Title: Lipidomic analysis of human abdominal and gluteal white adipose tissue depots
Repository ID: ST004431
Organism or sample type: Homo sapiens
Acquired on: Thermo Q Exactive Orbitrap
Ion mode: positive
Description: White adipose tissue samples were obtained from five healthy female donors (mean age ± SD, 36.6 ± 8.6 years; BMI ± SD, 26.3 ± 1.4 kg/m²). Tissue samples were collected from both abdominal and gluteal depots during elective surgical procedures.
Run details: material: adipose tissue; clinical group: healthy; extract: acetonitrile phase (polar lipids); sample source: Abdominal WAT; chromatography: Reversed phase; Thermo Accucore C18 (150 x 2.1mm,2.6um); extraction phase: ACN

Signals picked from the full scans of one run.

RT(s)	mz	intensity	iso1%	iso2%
436	403.3792	1.0e5	-	-
436	562.8189	7.0e4	-	-
436	439.8729	5.5e4	-	-
436	427.8476	5.2e4	-	-
436	431.9189	4.7e4	-	-
438	446.8891	6.9e4	-	-
438	414.8684	6.3e4	-	-
438	640.8357	6.2e4	-	-
441	784.5864	7.3e4	-	-
444	776.5810	2.2e5	48	-
444	786.6016	5.3e4	-	-
444	362.2911	5.0e4	-	-
444	497.4254	5.0e4	-	-
446	488.8739	2.1e5	-	-
446	915.6708	7.3e4	-	-
446	859.6084	7.0e4	-	-
446	510.3573	5.7e4	-	-
446	341.2696	5.0e4	-	-
446	482.8560	4.5e4	-	-
449	537.3148	3.6e5	-	-
449	582.3730	3.0e5	-	-
449	583.3790	2.7e5	-	-
449	426.3227	1.6e5	50	-
449	851.6382	1.3e5	-	-
449	641.3982	5.0e4	-	-
449	586.5424	4.5e4	-	-
449	638.4738	4.2e4	-	-
452	376.3795	1.0e5	-	-
452	359.3530	9.6e4	-	-
452	709.8268	5.5e4	-	-
452	558.8587	5.5e4	-	-
452	381.3351	5.5e4	-	-
452	496.5105	5.5e4	-	-
452	295.2126	5.1e4	-	-
452	630.8064	4.4e4	-	-
452	689.4970	4.4e4	-	-
454	385.2352	4.3e4	-	-
457	485.3399	2.6e5	-	-
457	859.6443	1.8e5	-	-
457	916.7097	1.4e5	-	-
457	492.4423	1.1e5	-	-
457	592.4722	8.1e4	-	-
457	752.5245	7.7e4	-	-
457	692.8367	7.6e4	-	-
457	641.8393	7.4e4	-	-
457	561.3205	6.6e4	-	-
457	351.2440	5.9e4	-	-
457	587.3362	5.7e4	-	-
457	656.5842	4.7e4	-	-
457	370.2958	4.6e4	-	-
457	349.0610	4.5e4	-	-
457	293.1743	4.3e4	-	-
457	360.8515	3.9e4	-	-
460	427.3796	2.4e5	-	-
460	472.4378	1.4e5	-	-
460	444.4061	1.4e5	-	-
460	426.8426	1.1e5	-	-
460	702.8652	9.3e4	-	-
460	423.3276	9.2e4	-	-
462	661.5296	3.8e5	33	-
462	425.3640	2.2e5	28	-
462	556.3656	1.1e5	-	-
462	624.8489	1.1e5	-	-
462	463.3203	6.8e4	-	-
462	376.2707	5.1e4	-	-
465	506.4221	2.6e5	35	-
465	802.5968	2.0e5	50	-
465	778.5398	1.3e5	52	-
465	470.4215	1.2e5	-	-
465	307.1910	9.2e4	-	-
465	374.8402	4.0e4	-	-
465	272.1864	4.0e4	-	-
468	800.5819	3.1e5	48	-
468	634.8776	1.4e5	-	-
468	682.5998	4.6e4	-	-
470	651.8681	8.4e4	-	-
470	419.3527	8.2e4	-	-
470	352.3583	8.1e4	-	-
470	514.8775	6.6e4	-	-
473	461.3640	4.4e5	-	-
473	414.4318	2.4e5	30	-
473	556.8615	1.6e5	-	-
473	479.2629	5.8e4	-	-
473	532.8831	4.2e4	-	-
476	804.5557	4.1e5	52	22
476	499.3207	1.5e5	33	-
476	687.5454	1.1e5	-	-
476	719.5718	7.0e4	-	-
476	770.8526	5.7e4	-	-
476	708.8223	4.3e4	-	-
478	566.8903	2.4e5	-	-
478	756.5495	5.7e4	-	-
481	808.5145	2.2e5	-	-
481	351.1001	1.5e5	-	-
481	433.3677	6.4e4	-	-
484	717.5563	8.0e4	-	-
484	351.2439	5.5e4	84	-
484	642.4716	4.4e4	-	-
487	854.5713	2.1e5	53	-
487	545.3828	1.2e5	-	-
